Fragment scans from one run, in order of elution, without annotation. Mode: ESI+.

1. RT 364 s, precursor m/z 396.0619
-----
136.0617 [999]
261.0071 [434]
199.0245 [171]
227.0196 [115]
211.9956 [99]
245.9840 [92]
137.0642 [70]
213.0027 [54]
262.0100 [50]
263.0049 [41]
171.0306 [40]
-----

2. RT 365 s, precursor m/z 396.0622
-----
136.0615 [999]
261.0073 [379]
199.0254 [208]
227.0190 [115]
211.9959 [108]
137.0640 [80]
262.0101 [79]
245.9837 [75]
263.0031 [44]
214.0104 [35]
213.0022 [32]
-----

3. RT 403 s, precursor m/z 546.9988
-----
274.0026 [999]
231.9916 [302]
275.0042 [117]
275.9985 [107]
184.9953 [41]
227.0067 [34]
-----

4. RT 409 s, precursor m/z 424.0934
-----
164.0928 [999]
261.0071 [161]
199.0241 [141]
165.0956 [84]
227.0189 [76]
211.9958 [72]
245.9828 [58]
424.0925 [56]
-----

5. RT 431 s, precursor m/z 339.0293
-----
339.0290 [999]
277.0094 [463]
276.0013 [278]
274.9947 [249]
308.9824 [229]
324.0059 [202]
291.0259 [194]
292.0339 [188]
259.0543 [164]
245.0388 [105]
213.0667 [91]
278.0124 [88]
249.0144 [60]
243.0223 [46]
257.0391 [44]
244.0297 [43]
309.9830 [42]
258.0440 [40]
310.9785 [38]
-----

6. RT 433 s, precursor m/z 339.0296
-----
339.0287 [999]
277.0090 [464]
276.0016 [280]
274.9942 [277]
308.9823 [277]
291.0258 [204]
324.0046 [165]
259.0523 [162]
292.0334 [150]
278.0119 [96]
245.0367 [90]
213.0654 [79]
249.0144 [70]
244.0311 [49]
257.0374 [44]
279.0048 [40]
310.9787 [35]
-----

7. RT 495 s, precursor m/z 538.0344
-----
261.0073 [999]
199.0243 [341]
227.0194 [270]
538.0325 [140]
211.9956 [124]
262.0095 [105]
245.9843 [95]
263.0034 [77]
213.0016 [50]
214.0103 [34]
278.0340 [34]
-----

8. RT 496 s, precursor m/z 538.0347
-----
261.0072 [999]
199.0245 [367]
227.0194 [309]
538.0339 [155]
211.9965 [136]
245.9828 [112]
262.0107 [111]
263.0042 [97]
213.0023 [57]
278.0336 [37]
214.0094 [35]
200.0288 [33]
-----

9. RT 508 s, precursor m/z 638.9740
-----
319.9906 [999]
277.9802 [414]
320.9935 [130]
321.9875 [124]
262.9585 [97]
279.9760 [69]
278.9824 [45]
-----

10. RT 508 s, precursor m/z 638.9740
-----
319.9901 [999]
277.9794 [464]
320.9926 [149]
321.9866 [122]
262.9570 [108]
279.9757 [64]
278.9816 [53]
-----

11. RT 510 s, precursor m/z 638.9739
-----
319.9900 [999]
277.9792 [404]
320.9922 [160]
321.9874 [121]
262.9550 [99]
279.9756 [45]
278.9821 [36]
272.9958 [31]
-----

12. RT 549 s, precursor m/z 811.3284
-----
409.1619 [999]
425.1546 [384]
410.1655 [212]
426.1578 [82]
422.1488 [38]
119.0487 [34]
-----

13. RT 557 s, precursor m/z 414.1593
-----
261.0073 [999]
199.0245 [827]
414.1587 [665]
227.0193 [635]
211.9957 [411]
245.9837 [362]
154.1586 [300]
213.0026 [128]
214.0115 [118]
262.0096 [107]
200.0265 [84]
228.0220 [69]
171.0294 [64]
263.0038 [56]
81.0697 [43]
123.0263 [41]
155.1621 [40]
247.9806 [40]
230.9591 [35]
201.0223 [34]
233.0129 [33]
137.1331 [30]
-----

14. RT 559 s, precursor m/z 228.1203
-----
216.6116 [999]
207.6066 [413]
217.1136 [216]
208.1083 [135]
225.6172 [111]
140.0378 [60]
201.5871 [52]
-----

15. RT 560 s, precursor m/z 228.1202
-----
217.1139 [999]
208.1081 [438]
158.0481 [212]
140.0381 [200]
209.0993 [130]
183.0853 [124]
-----

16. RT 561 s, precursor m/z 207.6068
-----
207.6069 [999]
140.0385 [318]
158.0481 [232]
-----

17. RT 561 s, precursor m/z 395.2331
-----
395.2325 [999]
376.2593 [926]
302.1863 [505]
377.2626 [419]
275.1757 [185]
303.1893 [103]
217.1135 [81]
293.1870 [75]
292.2030 [72]
209.1280 [69]
378.2655 [59]
218.1283 [44]
208.1070 [32]
276.1780 [30]
-----

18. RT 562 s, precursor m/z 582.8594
-----
395.2329 [999]
582.8579 [587]
404.2386 [508]
395.7351 [456]
404.7396 [222]
396.2361 [137]
405.2402 [73]
376.2626 [50]
-----

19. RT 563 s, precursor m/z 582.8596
-----
395.2324 [999]
582.8586 [587]
404.2375 [436]
395.7346 [431]
404.7393 [253]
396.2358 [128]
405.2409 [64]
376.2591 [51]
396.7342 [31]
-----

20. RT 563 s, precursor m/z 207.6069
-----
207.6067 [999]
140.0385 [290]
158.0495 [202]
176.0589 [117]
-----

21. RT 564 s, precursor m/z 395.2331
-----
395.2327 [999]
376.2592 [958]
302.1866 [536]
377.2628 [397]
275.1750 [195]
292.2018 [100]
303.1882 [97]
293.1863 [84]
209.1278 [77]
217.1139 [71]
378.2648 [52]
208.1077 [45]
218.1282 [44]
276.1793 [36]
358.2477 [31]
-----

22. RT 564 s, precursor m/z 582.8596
-----
395.2328 [999]
582.8578 [559]
404.2378 [494]
395.7343 [483]
404.7384 [246]
396.2355 [110]
405.2414 [59]
376.2589 [50]
-----

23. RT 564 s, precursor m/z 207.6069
-----
207.6070 [999]
140.0372 [273]
158.0497 [169]
-----

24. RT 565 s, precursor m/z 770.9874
-----
398.2414 [999]
376.2616 [361]
395.2341 [232]
399.2460 [221]
377.2645 [163]
395.7358 [116]
393.2868 [75]
404.2392 [61]
582.8586 [44]
396.2368 [31]
404.7402 [31]
-----

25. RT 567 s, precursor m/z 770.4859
-----
398.2415 [999]
376.2596 [353]
395.2328 [270]
582.8591 [187]
393.2863 [184]
399.2449 [179]
404.2382 [156]
583.3605 [145]
395.7347 [127]
377.2634 [87]
404.7399 [75]
394.2889 [70]
583.8613 [61]
396.2354 [37]
-----

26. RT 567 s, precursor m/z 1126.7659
-----
376.2598 [999]
751.5115 [247]
377.2630 [215]
752.5151 [113]
-----

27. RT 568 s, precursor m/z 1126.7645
-----
376.2596 [999]
377.2627 [223]
751.5118 [220]
752.5145 [95]
-----

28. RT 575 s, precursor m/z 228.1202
-----
216.6121 [999]
207.6066 [496]
217.1143 [235]
225.6172 [110]
208.1094 [105]
140.0375 [48]
196.5975 [47]
-----

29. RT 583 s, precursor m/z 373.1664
-----
119.0490 [999]
292.2027 [171]
209.1290 [131]
302.1870 [126]
237.1122 [92]
120.0530 [89]
175.0155 [74]
275.1744 [66]
293.1854 [57]
218.1277 [54]
91.0536 [48]
-----

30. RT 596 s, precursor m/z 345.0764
-----
261.0071 [999]
199.0247 [402]
211.9960 [321]
245.9832 [248]
227.0199 [219]
262.0108 [133]
263.0018 [108]
213.0008 [63]
214.0108 [59]
296.0655 [53]
200.0278 [44]
171.0291 [43]
97.0761 [40]
230.9585 [39]
-----

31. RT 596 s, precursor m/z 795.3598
-----
409.1736 [999]
410.1768 [181]
795.3602 [117]
-----

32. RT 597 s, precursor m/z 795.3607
-----
409.1744 [999]
410.1776 [194]
795.3602 [119]
-----

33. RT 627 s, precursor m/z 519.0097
-----
261.0072 [999]
199.0245 [346]
227.0196 [251]
211.9962 [153]
245.9843 [123]
262.0106 [110]
409.9772 [103]
471.0059 [97]
263.0032 [90]
213.0023 [46]
378.0040 [37]
425.0024 [36]
228.0225 [35]
-----

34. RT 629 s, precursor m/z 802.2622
-----
284.2586 [999]
238.2530 [728]
261.0072 [696]
285.2627 [150]
239.2568 [99]
262.0094 [87]
471.0083 [65]
263.0035 [62]
109.0998 [54]
-----

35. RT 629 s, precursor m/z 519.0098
-----
261.0070 [999]
199.0244 [355]
227.0195 [255]
211.9958 [167]
245.9837 [128]
409.9778 [121]
262.0101 [116]
471.0058 [97]
263.0032 [92]
213.0026 [67]
214.0112 [43]
378.0050 [42]
390.9757 [35]
425.0017 [33]
200.0271 [32]
228.0227 [31]
-----

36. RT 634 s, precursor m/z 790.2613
-----
226.2530 [999]
272.2584 [943]
261.0070 [631]
273.2620 [142]
227.2569 [124]
262.0099 [77]
263.0029 [70]
519.0085 [54]
471.0063 [52]
227.0193 [42]
199.0232 [32]
-----

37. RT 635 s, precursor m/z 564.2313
-----
226.2530 [999]
272.2586 [944]
292.9787 [194]
273.2626 [133]
227.2561 [131]
277.9559 [81]
264.9849 [40]
294.9749 [33]
293.9828 [33]
-----

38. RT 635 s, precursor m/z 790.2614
-----
226.2530 [999]
272.2582 [939]
261.0072 [560]
273.2616 [134]
227.2573 [104]
262.0099 [71]
263.0046 [61]
519.0092 [56]
227.0196 [48]
471.0060 [43]
199.0227 [39]
-----

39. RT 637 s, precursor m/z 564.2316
-----
272.2584 [999]
226.2527 [992]
292.9796 [182]
273.2611 [146]
227.2563 [143]
277.9553 [83]
264.9851 [60]
249.9614 [32]
-----

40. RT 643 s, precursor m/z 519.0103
-----
409.9771 [999]
471.0057 [885]
215.0191 [391]
366.9587 [340]
425.0010 [226]
410.9799 [212]
261.0070 [210]
472.0089 [190]
473.0020 [150]
411.9743 [133]
452.9952 [123]
181.0315 [108]
334.9881 [83]
234.9915 [71]
394.9524 [70]
199.0248 [68]
376.9966 [67]
321.0077 [66]
367.9648 [61]
335.0215 [60]
378.0035 [57]
362.9815 [54]
331.0081 [53]
426.0036 [52]
130.9981 [44]
227.0184 [44]
368.9525 [43]
379.0092 [41]
-----

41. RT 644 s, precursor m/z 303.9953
-----
303.9948 [999]
256.9998 [460]
241.9762 [323]
223.0119 [241]
211.0115 [130]
255.9923 [116]
240.9691 [74]
210.0039 [72]
258.0020 [67]
224.0181 [62]
208.9961 [57]
207.9879 [56]
242.9789 [53]
273.9474 [51]
258.9955 [45]
288.9721 [41]
179.9927 [40]
243.9732 [38]
254.9835 [33]
222.0048 [32]
226.9514 [29]
239.9616 [29]
-----

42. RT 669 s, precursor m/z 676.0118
-----
676.0109 [999]
261.0072 [819]
227.0195 [449]
199.0242 [356]
416.0123 [349]
368.0090 [342]
391.1646 [194]
350.9820 [163]
369.0135 [145]
322.0201 [140]
278.0301 [132]
211.9961 [111]
250.0155 [111]
245.9850 [103]
263.0036 [101]
262.0122 [101]
95.0243 [100]
351.9904 [91]
228.0225 [66]
213.0030 [53]
-----

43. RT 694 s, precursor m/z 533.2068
-----
533.2059 [999]
533.3674 [225]
-----

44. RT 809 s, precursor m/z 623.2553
-----
623.2533 [999]
567.1881 [578]
511.1259 [360]
239.0464 [282]
337.0247 [257]
540.0044 [199]
568.1943 [188]
455.0657 [163]
477.9889 [147]
-----

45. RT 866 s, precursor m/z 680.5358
-----
350.2578 [999]
231.1430 [873]
353.2663 [862]
515.3959 [747]
515.8972 [610]
350.7589 [429]
112.0281 [210]
354.2695 [148]
516.3992 [137]
351.2592 [94]
387.2432 [78]
223.0481 [54]
115.0863 [53]
516.9007 [47]
232.1443 [42]
-----

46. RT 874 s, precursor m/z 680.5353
-----
350.2577 [999]
353.2659 [866]
515.3956 [476]
350.7596 [438]
515.8971 [336]
231.1428 [181]
354.2695 [139]
516.3987 [135]
351.2605 [123]
387.2423 [38]
516.9001 [33]
359.2632 [30]
-----

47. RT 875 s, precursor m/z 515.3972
-----
350.2574 [999]
350.7591 [439]
231.1427 [350]
515.3958 [328]
112.0280 [243]
223.0488 [192]
295.1946 [189]
387.2425 [167]
131.0014 [121]
351.2600 [115]
313.2049 [113]
331.2159 [64]
95.0855 [47]
85.1012 [46]
388.2449 [37]
296.1982 [36]
313.2741 [35]
240.1487 [34]
405.2520 [33]
-----

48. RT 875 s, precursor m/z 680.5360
-----
350.2576 [999]
353.2659 [848]
515.3956 [426]
350.7593 [401]
515.8975 [279]
231.1427 [154]
354.2693 [138]
351.2607 [113]
516.3986 [103]
387.2415 [35]
-----

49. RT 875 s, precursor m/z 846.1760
-----
350.2576 [999]
350.7596 [418]
515.3956 [360]
515.8976 [231]
351.2605 [111]
516.3992 [87]
-----

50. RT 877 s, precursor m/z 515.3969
-----
350.2578 [999]
350.7594 [382]
231.1428 [346]
515.3957 [287]
112.0280 [256]
223.0488 [204]
295.1948 [167]
387.2418 [159]
131.0014 [125]
313.2052 [105]
351.2609 [90]
331.2157 [68]
240.1484 [50]
95.0854 [44]
313.2734 [41]
405.2511 [39]
85.1009 [38]
388.2454 [37]
-----

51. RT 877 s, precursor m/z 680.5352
-----
350.2577 [999]
353.2660 [897]
350.7592 [429]
515.3961 [421]
515.8981 [264]
354.2697 [156]
231.1428 [152]
351.2610 [109]
516.3994 [100]
387.2422 [34]
-----

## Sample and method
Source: Burkholderia
Mass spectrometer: impact
Strain: Burkholderia cenocepacia K56-2
Genotype: hmgA variant
Extract: ethyl acetate
Medium: LB
Title: Burkholderia trimethoprim LB
MassIVE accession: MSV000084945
